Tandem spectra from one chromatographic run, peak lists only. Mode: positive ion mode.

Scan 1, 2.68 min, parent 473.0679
- peak 229.053 100
- peak 217.037 17
- peak 245.021 12
- peak 230.055 10
- peak 120.026 9
- peak 473.066 7
- peak 376.057 7
- peak 86.057 3
- peak 218.037 2
- peak 183.070 2

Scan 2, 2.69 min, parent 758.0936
- peak 344.038 100
- peak 588.058 93
- peak 758.093 84
- peak 217.043 42
- peak 227.008 39
- peak 199.024 36
- peak 589.062 29
- peak 229.023 21
- peak 245.025 20
- peak 345.041 16

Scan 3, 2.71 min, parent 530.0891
- peak 229.064 100
- peak 127.035 25
- peak 155.020 24
- peak 230.067 12
- peak 530.089 12
- peak 302.030 10
- peak 376.075 7
- peak 120.032 6
- peak 399.046 4
- peak 274.046 4

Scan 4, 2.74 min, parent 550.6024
- peak 230.034 100
- peak 136.027 30
- peak 155.027 19
- peak 217.057 19
- peak 365.092 19
- peak 235.063 17
- peak 337.107 13
- peak 231.035 11
- peak 183.085 10
- peak 213.012 10

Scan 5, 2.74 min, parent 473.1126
- peak 229.075 100
- peak 230.077 13
- peak 245.042 11
- peak 217.058 10
- peak 116.030 10
- peak 120.038 9
- peak 136.027 6
- peak 473.115 6
- peak 229.016 6
- peak 86.064 5

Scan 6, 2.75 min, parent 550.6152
- peak 230.039 100
- peak 136.031 27
- peak 155.030 21
- peak 365.100 20
- peak 235.067 18
- peak 217.063 16
- peak 337.115 15
- peak 183.089 12
- peak 231.040 11
- peak 263.054 10

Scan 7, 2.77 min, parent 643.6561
- peak 344.079 100
- peak 583.149 38
- peak 216.058 31
- peak 120.044 26
- peak 86.070 21
- peak 342.079 21
- peak 204.015 21
- peak 227.033 20
- peak 199.048 19
- peak 217.068 17

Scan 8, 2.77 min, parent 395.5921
- peak 136.034 100
- peak 229.085 78
- peak 86.069 41
- peak 217.067 38
- peak 145.028 27
- peak 120.043 24
- peak 132.038 23
- peak 183.038 22
- peak 217.031 21
- peak 245.054 21

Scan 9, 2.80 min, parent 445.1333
- peak 136.040 100
- peak 229.097 52
- peak 235.085 48
- peak 383.133 42
- peak 217.077 24
- peak 399.104 23
- peak 155.042 18
- peak 245.067 18
- peak 263.073 14
- peak 286.103 14

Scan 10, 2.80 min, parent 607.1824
- peak 230.055 100
- peak 136.040 21
- peak 231.056 18
- peak 213.104 18
- peak 217.077 17
- peak 185.117 15
- peak 120.050 15
- peak 365.127 14
- peak 155.042 14
- peak 259.091 13

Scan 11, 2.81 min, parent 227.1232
- peak 227.124 100
- peak 86.076 60
- peak 154.123 25
- peak 199.133 23
- peak 114.066 13
- peak 182.113 13
- peak 98.076 7
- peak 169.035 6
- peak 143.961 6
- peak 98.992 5

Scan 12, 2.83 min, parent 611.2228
- peak 245.063 100
- peak 197.088 36
- peak 169.099 33
- peak 296.137 21
- peak 583.205 17
- peak 86.077 16
- peak 120.055 15
- peak 395.187 12
- peak 217.089 10
- peak 195.071 10

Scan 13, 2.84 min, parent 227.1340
- peak 227.134 100
- peak 86.080 34
- peak 182.120 18
- peak 154.131 16
- peak 199.141 15
- peak 114.071 7
- peak 155.137 6
- peak 182.078 3
- peak 193.081 3
- peak 115.097 3

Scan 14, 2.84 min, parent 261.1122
- peak 120.057 100
- peak 261.113 66
- peak 86.079 25
- peak 233.119 19
- peak 188.112 13
- peak 216.095 11
- peak 121.060 10
- peak 114.070 8
- peak 91.036 7
- peak 132.056 5

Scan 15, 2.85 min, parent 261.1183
- peak 120.060 100
- peak 261.117 68
- peak 86.082 34
- peak 233.128 27
- peak 188.113 17
- peak 216.104 10
- peak 114.074 8
- peak 121.062 5
- peak 234.134 5
- peak 105.052 4

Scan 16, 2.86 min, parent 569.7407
- peak 245.081 100
- peak 229.120 71
- peak 86.081 66
- peak 474.667 62
- peak 195.083 54
- peak 217.097 53
- peak 227.069 53
- peak 171.120 49
- peak 120.063 49
- peak 360.136 45

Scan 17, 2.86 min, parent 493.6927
- peak 116.051 100
- peak 136.053 54
- peak 337.168 32
- peak 365.163 28
- peak 155.056 25
- peak 120.061 25
- peak 235.105 24
- peak 217.100 22
- peak 229.118 19
- peak 263.101 19

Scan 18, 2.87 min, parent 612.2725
- peak 287.111 100
- peak 174.042 91
- peak 344.134 69
- peak 245.080 66
- peak 199.117 64
- peak 583.247 42
- peak 259.121 41
- peak 227.073 25
- peak 171.125 25
- peak 298.173 22

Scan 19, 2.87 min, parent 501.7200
- peak 229.124 100
- peak 185.141 59
- peak 136.056 58
- peak 86.084 51
- peak 383.178 49
- peak 213.131 43
- peak 217.104 26
- peak 399.151 22
- peak 245.095 20
- peak 155.061 19

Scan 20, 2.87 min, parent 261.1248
- peak 120.063 100
- peak 261.125 83
- peak 233.134 46
- peak 188.117 34
- peak 86.083 34
- peak 114.077 12
- peak 107.035 8
- peak 138.969 8
- peak 189.121 8
- peak 113.016 7

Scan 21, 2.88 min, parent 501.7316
- peak 229.129 100
- peak 136.060 72
- peak 383.186 63
- peak 86.086 61
- peak 185.144 44
- peak 213.136 43
- peak 217.110 33
- peak 155.063 21
- peak 399.160 21
- peak 245.104 19

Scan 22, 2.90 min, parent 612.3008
- peak 174.050 100
- peak 287.125 67
- peak 245.094 25
- peak 344.150 24
- peak 199.126 23
- peak 259.128 20
- peak 230.092 17
- peak 120.069 16
- peak 217.112 14
- peak 583.268 13

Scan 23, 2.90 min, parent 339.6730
- peak 212.098 100
- peak 116.059 57
- peak 86.088 41
- peak 325.174 39
- peak 223.073 18
- peak 185.089 17
- peak 213.104 14
- peak 234.101 12
- peak 143.060 10
- peak 120.066 10

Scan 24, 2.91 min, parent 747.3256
- peak 376.164 100
- peak 233.113 96
- peak 261.107 45
- peak 469.216 40
- peak 632.269 31
- peak 604.276 28
- peak 377.167 19
- peak 86.090 15
- peak 633.273 13
- peak 234.117 12

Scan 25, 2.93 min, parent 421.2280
- peak 207.105 100
- peak 151.116 81
- peak 215.130 70
- peak 179.111 16
- peak 208.107 12
- peak 152.120 11
- peak 216.134 5
- peak 136.091 4
- peak 95.054 2
- peak 124.104 2

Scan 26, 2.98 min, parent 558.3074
- peak 236.139 100
- peak 151.050 49
- peak 215.136 38
- peak 163.049 38
- peak 264.135 32
- peak 219.113 25
- peak 86.094 24
- peak 227.098 20
- peak 152.037 17
- peak 237.124 17

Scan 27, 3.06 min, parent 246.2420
- peak 246.242 100
- peak 120.078 10
- peak 228.233 8
- peak 153.066 7
- peak 200.093 7
- peak 184.074 6
- peak 167.071 6
- peak 217.131 5
- peak 241.110 4
- peak 107.046 4

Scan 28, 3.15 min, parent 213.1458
- peak 213.145 100
- peak 97.069 10
- peak 184.152 9
- peak 86.095 8
- peak 143.996 7
- peak 166.047 7
- peak 149.943 7
- peak 196.954 7
- peak 185.163 6
- peak 115.088 5

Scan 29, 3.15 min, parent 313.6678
- peak 273.134 100
- peak 116.069 66
- peak 301.128 61
- peak 178.060 54
- peak 206.055 33
- peak 86.094 22
- peak 188.044 13
- peak 160.052 13
- peak 274.137 10
- peak 179.062 8

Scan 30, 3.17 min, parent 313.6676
- peak 273.133 100
- peak 178.059 87
- peak 116.068 78
- peak 301.129 64
- peak 206.054 59
- peak 86.095 34
- peak 207.055 18
- peak 117.077 17
- peak 160.048 16
- peak 188.049 15

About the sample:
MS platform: maXis 4G
Study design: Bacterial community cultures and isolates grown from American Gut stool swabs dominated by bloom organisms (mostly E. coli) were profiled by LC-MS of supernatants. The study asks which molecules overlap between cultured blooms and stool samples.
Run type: blank
Data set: AMG Bloom Attack
